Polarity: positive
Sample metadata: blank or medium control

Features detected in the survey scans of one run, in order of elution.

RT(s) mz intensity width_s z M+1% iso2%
1379 234.185 2.7e4 14 - - -
1379 262.237 2.6e4 10 - - -
1379 153.091 2.6e4 244 - - -
1379 181.122 2.5e4 45 - - -
1379 216.196 2.5e4 18 - - -
1379 125.096 2.5e4 30 - - -
1379 213.148 2.4e4 22 - - -
1379 119.086 2.3e4 32 - - -
1379 213.196 2.3e4 8 - - -
1379 183.138 2.2e4 24 - - -
1379 128.143 2.1e4 242 - - -
1379 266.232 2.1e4 107 - - -
1379 324.216 2.1e4 22 - - -
1379 185.117 2.1e4 35 - - -
1379 197.154 2.1e4 18 - - -
1379 214.144 2.1e4 26 - - -
1379 132.081 2.1e4 52 - - -
1379 258.206 2.1e4 44 - - -
1379 139.112 2.0e4 26 - - -
1379 177.055 2.0e4 22 - - -
1379 257.164 2.0e4 16 - - -
1379 229.180 2.0e4 16 - - -
1379 236.164 2.0e4 12 - - -
1379 211.169 2.0e4 20 - - -
1379 111.117 2.0e4 14 - - -
1379 161.096 1.9e4 10 - - -
1379 95.086 1.9e4 45 - - -
1379 208.191 1.8e4 54 - - -
1379 254.211 1.8e4 10 - - -
1379 169.122 1.8e4 38 - - -
1379 391.284 1.7e4 77 - - -
1379 432.238 1.7e4 12 - - -
1379 167.143 1.7e4 18 - - -
1379 211.133 1.6e4 14 - - -
1379 159.157 1.6e4 113 - - -
1379 272.222 1.6e4 28 - - -
1379 189.160 1.5e4 219 - - -
1379 230.186 1.5e4 8 - - -
1379 228.159 1.5e4 26 - - -
1379 254.175 1.4e4 10 - - -
1379 135.117 1.4e4 30 - - -
1379 215.164 1.3e4 46 - - -
1379 230.211 1.3e4 14 - - -
1379 223.169 1.3e4 26 - - -
1379 143.107 1.1e4 40 - - -
1381 173.117 1.0e5 81 1 11 -
1381 238.180 6.4e4 16 - - -
1381 190.050 5.3e4 66 - - -
1381 142.123 4.2e4 48 - - -
1381 199.073 4.2e4 10 - - -
1381 182.154 3.9e4 22 - - -
1381 226.083 3.8e4 10 - - -
1381 235.180 3.8e4 12 - - -
1381 173.165 3.8e4 20 - - -
1381 210.185 3.8e4 16 - - -
1381 216.099 3.6e4 12 - - -
1381 249.206 3.5e4 83 - - -
1381 196.170 3.5e4 14 - - -
1381 193.134 3.3e4 24 - - -
1381 117.070 3.1e4 12 - - -
1381 115.123 3.0e4 18 - - -
1381 187.144 2.8e4 20 - - -
1381 137.096 2.7e4 40 - - -
1381 262.164 2.7e4 28 - - -
1381 275.175 2.6e4 16 - - -
1381 261.159 2.4e4 16 - - -
1381 243.149 2.2e4 14 - - -
1381 222.112 2.1e4 26 - - -
1381 162.128 2.1e4 20 - - -
1381 286.237 2.0e4 42 - - -
1381 250.180 2.0e4 14 - - -
1381 206.154 1.9e4 22 - - -
1381 134.096 1.8e4 20 - - -
1381 269.211 1.6e4 64 - - -
1381 204.138 1.6e4 18 - - -
1381 185.165 1.5e4 20 - - -
1381 121.029 1.5e4 28 - - -
1381 237.185 1.5e4 14 - - -
1381 256.227 1.5e4 10 - - -
1381 234.149 1.5e4 20 - - -
1381 326.280 1.4e4 12 - - -
1381 240.232 1.4e4 10 - - -
1381 145.097 1.4e4 21 - - -
1381 151.112 1.3e4 20 - - -
1381 159.121 1.1e4 67 - - -
1383 183.078 7.8e4 297 - - -
1383 156.138 7.6e4 111 - - -
1383 358.201 7.4e4 14 1 24 -
1383 230.248 6.6e4 18 - - -
1383 152.107 6.4e4 32 - - -
1383 209.165 4.8e4 16 - - -
1383 164.107 4.5e4 26 - - -
1383 168.138 4.0e4 46 - - -
1383 244.191 4.0e4 20 - - -
1383 279.093 3.9e4 34 - - -
1383 127.112 3.5e4 35 - - -
1383 139.075 3.1e4 14 - - -
1383 209.154 2.8e4 22 - - -
1383 231.062 2.6e4 18 - - -
1383 198.185 2.5e4 24 - - -
1383 226.216 2.0e4 8 - - -
1383 120.081 1.8e4 56 - - -
1383 153.127 1.5e4 26 - - -
1383 140.070 1.4e4 95 - - -
1383 105.070 1.3e4 27 - - -
1383 190.144 1.3e4 178 - - -
1383 168.113 1.1e4 22 - - -
1385 247.180 8.5e4 12 - - -
1385 109.076 6.3e4 66 - - -
1385 194.154 6.2e4 22 - - -
1385 139.123 5.6e4 26 - - -
1385 91.095 5.0e4 121 - - -
1385 226.180 4.5e4 18 - - -
1385 249.196 4.5e4 10 - - -
1385 357.095 4.4e4 8 - - -
1385 208.169 4.1e4 18 - - -
1385 180.102 3.4e4 34 - - -
1385 144.138 3.3e4 111 - - -
1385 224.201 2.5e4 12 - - -
1385 280.169 2.4e4 12 - - -
1385 172.169 2.3e4 24 - - -
1385 166.123 2.3e4 42 - - -
1385 220.169 2.1e4 26 - - -
1385 101.060 1.9e4 106 - - -
1385 236.201 1.8e4 14 - - -
1385 170.154 1.8e4 42 - - -
1385 156.040 1.8e4 54 - - -
1385 330.263 1.8e4 14 - - -
1385 163.086 1.7e4 32 - - -
1385 115.076 1.6e4 34 - - -
1385 254.247 1.3e4 8 - - -
1385 111.081 1.2e4 221 - - -
1387 136.112 1.1e5 28 - - -
1387 169.133 7.8e4 30 - - -
1387 256.263 6.2e4 12 - - -
1387 431.384 4.1e4 16 - - -
1387 118.065 3.7e4 66 - - -
1387 684.201 1.8e4 105 - - -
1387 155.126 1.3e4 16 - - -
1387 164.143 1.0e4 12 - - -
1389 88.051 8.8e4 61 - - -
1389 127.061 6.7e4 28 - - -
1389 154.990 6.5e4 30 - - -
1389 259.105 5.9e4 12 - - -
1389 383.399 3.7e4 16 - - -
1389 284.294 3.6e4 14 - - -
1389 610.183 3.2e4 181 1 58 -
1389 241.094 2.8e4 16 - - -
1389 163.123 2.6e4 50 - - -
1389 196.017 2.4e4 26 - - -
1389 336.095 2.0e4 18 - - -
1389 310.310 1.9e4 12 - - -
1389 228.123 1.6e4 36 - - -
1389 133.134 1.5e4 46 - - -
1389 127.095 1.2e4 32 - - -
1389 178.159 9.4e3 18 - - -
1391 136.076 4.9e4 64 - - -
1391 203.067 1.9e4 12 - - -
1391 336.326 1.9e4 14 - - -
1391 133.076 1.8e4 124 - - -
1391 355.368 1.8e4 18 - - -
1391 198.062 1.7e4 30 - - -
1391 179.989 1.5e4 67 - - -
1391 153.139 1.2e4 12 - - -
1391 101.116 1.2e4 63 - - -
1391 166.999 1.1e4 53 - - -
1391 176.107 1.0e4 16 - - -
1393 150.091 5.1e4 59 - - -
1393 181.170 3.4e4 14 - - -
1393 158.096 2.5e4 56 - - -
1393 167.154 1.6e4 12 - - -
1393 140.011 1.2e4 84 - - -
1395 76.076 1.3e5 40 - - -
1395 296.045 6.9e4 18 - - -
1395 268.014 4.6e4 16 - - -
1395 368.063 4.2e4 12 - - -
1395 170.997 3.2e4 91 - - -
1395 182.096 2.7e4 14 - - -
1395 123.081 2.3e4 18 - - -
1395 265.003 2.2e4 14 - - -
1395 166.966 2.1e4 89 - - -
1397 250.987 1.2e5 18 - - -
1397 274.274 4.8e4 16 - - -
1397 246.242 3.4e4 18 - - -
1397 144.081 2.1e4 70 - - -
1397 179.064 1.9e4 75 - - -
1397 189.160 1.1e4 20 - - -
1399 292.014 3.8e4 18 - - -
1399 184.169 1.9e4 36 - - -
1399 139.983 9.3e3 16 - - -
1401 337.078 2.9e4 10 - - -
1401 146.060 2.8e4 26 - - -
1401 218.211 2.7e4 20 - - -
1401 197.153 1.2e4 12 - - -
1401 185.092 1.1e4 44 - - -
1401 537.165 1.0e4 18 - - -
1401 174.017 9.1e3 12 - - -
1401 241.180 9.1e3 12 - - -
1403 183.017 8.7e4 103 - - -
1403 685.202 1.4e4 22 - - -
1403 246.170 9.4e3 22 - - -
1403 147.055 9.1e3 38 - - -
1403 156.081 8.7e3 16 - - -
1405 204.051 1.4e4 34 - - -
1405 114.055 1.1e4 20 - - -
1405 253.179 1.1e4 26 - - -
1407 185.013 3.8e4 87 - - -
1407 70.066 2.0e4 72 - - -
1407 612.181 1.5e4 40 - - -
1407 103.131 1.3e4 20 - - -
1407 148.097 1.1e4 20 - - -
1409 549.149 2.1e4 8 - - -
1409 705.474 1.4e4 14 - - -
1409 115.964 1.1e4 45 - - -
1409 206.190 8.6e3 16 - - -
1411 224.185 4.3e4 73 - - -
1411 169.076 1.4e4 16 - - -
1411 240.144 1.3e4 14 - - -
1411 160.984 1.3e4 55 - - -
1411 185.153 1.0e4 16 - - -
1413 210.028 1.3e5 152 - - -
1413 198.017 1.1e5 117 - - -
1413 88.051 9.5e4 26 - - -
1413 141.983 9.2e4 162 - - -
1413 83.064 2.3e4 16 - - -
1413 308.100 1.7e4 12 - - -
1413 216.979 1.2e4 18 - - -
1413 162.091 1.0e4 20 - - -
1415 164.971 4.7e4 116 - - -
1415 403.100 4.1e4 26 - - -
1415 179.056 1.5e4 47 - - -
1415 192.102 1.3e4 22 - - -
1415 229.118 1.0e4 14 - - -
1415 197.165 8.9e3 22 - - -
1417 212.024 5.4e4 146 - - -
1417 313.079 3.8e4 24 - - -
1417 151.975 3.5e4 42 - - -
1417 167.101 1.9e4 128 - - -
1417 172.976 1.6e4 100 - - -
1417 210.149 1.2e4 32 - - -
1417 87.092 1.1e4 34 - - -
1417 114.128 1.1e4 18 - - -
1417 288.083 1.0e4 14 - - -
1419 113.108 1.1e5 55 - - -
1419 180.982 8.9e4 158 - - -
1419 196.013 8.4e4 146 - - -
1419 168.007 1.6e4 69 - - -
1419 157.994 1.4e4 34 - - -
1419 386.074 1.4e4 34 - - -
1419 750.521 1.3e4 20 - - -
1419 209.153 1.1e4 14 - - -
1419 157.142 8.6e3 20 - - -
1421 663.452 9.2e4 38 1 49 14
1421 251.154 2.0e4 115 - - -
1421 140.991 1.4e4 18 - - -
1423 191.128 1.3e4 18 - - -
1423 250.024 1.2e4 24 - - -
1425 185.007 1.4e4 36 - - -
1425 196.108 1.3e4 35 - - -
1425 99.081 9.7e3 59 - - -
1427 101.071 1.3e5 53 - - -
1427 169.002 7.9e4 124 - - -
1427 207.159 6.7e4 87 - - -
1427 183.992 6.4e4 154 - - -
1427 166.980 2.8e4 61 - - -
1427 208.015 2.7e4 55 - - -
1427 195.997 1.8e4 43 - - -
1427 221.165 1.1e4 25 - - -
1427 243.082 8.7e3 18 - - -
1427 152.100 8.3e3 20 - - -
1429 124.964 1.6e4 163 - - -
1429 208.007 1.4e4 55 - - -
1429 119.061 1.3e4 37 - - -
1429 227.200 1.2e4 12 - - -
1429 685.202 1.0e4 14 - - -
1430 158.986 8.3e4 108 - - -
1430 127.061 8.0e4 34 - - -
1430 164.981 4.9e4 63 - - -
1430 204.011 3.2e4 53 - - -
1430 83.064 2.5e4 25 - - -
1430 182.018 2.3e4 91 - - -
1430 89.060 1.6e4 16 - - -
1430 445.122 9.9e3 22 - - -
1430 244.154 9.5e3 51 - - -
1433 183.010 8.7e4 168 - - -
1433 213.011 4.2e4 160 - - -
1433 171.102 1.2e4 37 - - -
1433 95.086 9.4e3 20 - - -
1435 200.012 3.9e4 124 - - -
1435 182.022 1.7e4 120 - - -
1435 150.077 1.3e4 34 - - -
1435 240.144 1.2e4 35 - - -
1437 101.071 1.4e5 10 - - -
1437 82.049 5.2e4 57 - - -
1437 251.185 3.0e4 100 - - -
1437 211.032 9.8e3 16 - - -
1439 324.047 3.6e4 18 - - -
1439 198.008 3.6e4 110 - - -
1439 196.001 2.8e4 126 - - -
1439 341.074 2.8e4 12 - - -
1439 128.954 2.1e4 87 - - -
1439 335.975 1.7e4 91 - - -
1439 159.121 1.2e4 51 - - -
1439 125.060 1.1e4 29 - - -
1440 198.994 1.8e4 150 - - -
1440 188.164 1.3e4 20 - - -
1440 215.102 1.1e4 22 - - -
1440 234.185 1.1e4 12 - - -
1440 208.154 9.8e3 14 - - -
1440 211.133 9.5e3 24 - - -
1442 125.071 1.2e5 75 - - -
1442 162.984 8.2e4 53 - - -
1442 89.116 1.3e4 65 - - -
1442 71.939 8.0e3 16 - - -
1444 210.170 1.7e4 95 - - -
1444 403.120 1.2e4 18 - - -
1444 124.097 1.2e4 24 - - -
1444 258.206 1.1e4 22 - - -
1444 83.000 9.8e3 22 - - -
1446 215.008 1.9e4 92 - - -
1446 336.180 1.7e4 33 - - -
1446 171.985 1.6e4 132 - - -
1446 229.118 1.1e4 59 - - -
1448 100.076 9.4e4 103 - - -
1448 127.095 1.6e4 95 - - -
1448 206.008 1.6e4 49 - - -
1448 182.139 1.6e4 51 - - -
1448 138.103 1.2e4 14 - - -
1448 140.991 1.1e4 91 - - -
1448 197.128 9.4e3 13 - - -
1448 216.159 9.4e3 38 - - -
1450 194.005 7.1e4 164 - - -
1450 337.971 1.6e4 99 - - -
1450 122.060 1.6e4 27 - - -
1450 143.981 1.5e4 81 - - -
1450 124.039 1.2e4 14 - - -
1450 206.154 1.1e4 22 - - -
1450 244.202 1.0e4 16 - - -
1452 102.092 7.6e4 1078 - - -
1452 151.975 4.0e4 138 - - -
1452 153.077 1.2e4 35 - - -
1454 165.990 7.8e4 217 - - -
1454 193.143 2.8e4 124 - - -
1454 196.154 1.2e4 20 - - -
1454 386.074 9.7e3 14 - - -
1454 172.169 9.6e3 12 - - -
1454 147.055 8.7e3 22 - - -
1456 152.100 1.6e4 56 - - -
1458 79.022 8.2e4 167 - - -
1458 649.465 3.2e4 71 - - -
1458 432.280 2.7e4 106 - - -
1458 244.133 1.2e4 18 - - -
1458 213.148 1.2e4 24 - - -
1458 269.211 1.0e4 16 - - -
1458 238.180 9.7e3 27 - - -
1458 265.003 9.7e3 22 - - -
1458 206.025 9.0e3 16 - - -
1458 189.160 8.8e3 22 - - -
1458 196.170 8.8e3 14 - - -
1458 132.081 7.6e3 12 - - -
1460 173.100 2.0e4 69 - - -
1460 142.117 2.0e4 110 - - -
1460 476.306 1.8e4 91 - - -
1460 162.091 1.1e4 35 - - -
1460 125.060 1.1e4 22 - - -
1462 84.058 5.3e4 128 - - -
1462 149.023 1.5e4 27 - - -
1462 217.007 1.3e4 124 - - -
1462 216.123 1.3e4 86 - - -
1462 139.983 1.1e4 81 - - -
1462 368.063 1.1e4 55 - - -
1462 184.108 9.7e3 22 - - -
1462 124.083 9.2e3 33 - - -
1462 330.263 9.0e3 24 - - -
1464 186.112 7.1e4 114 - - -
1464 167.986 3.3e4 169 - - -
1464 214.107 1.2e4 22 - - -
1464 227.175 1.2e4 29 - - -
1464 188.164 7.8e3 20 - - -
1466 155.154 2.1e4 81 - - -
1466 261.131 1.2e4 22 - - -
1468 196.108 1.6e4 100 - - -
1468 381.046 1.3e4 78 - - -
1468 168.007 1.2e4 71 - - -
1468 254.159 1.2e4 34 - - -
1468 163.087 1.1e4 37 - - -
1468 165.982 9.7e3 45 - - -
1468 250.024 9.3e3 16 - - -
1470 129.077 9.9e4 37 - - -
1470 211.010 5.1e4 193 - - -
1470 214.021 1.3e4 26 - - -
1470 229.199 1.3e4 18 - - -
1470 144.081 9.1e3 10 - - -
1470 208.154 8.8e3 12 - - -
1472 182.085 2.6e4 16 - - -
1472 153.970 1.7e4 148 - - -
1472 122.060 1.1e4 16 - - -
1474 445.122 3.0e4 28 - - -
1474 185.007 1.6e4 41 - - -
1474 125.096 1.4e4 18 - - -
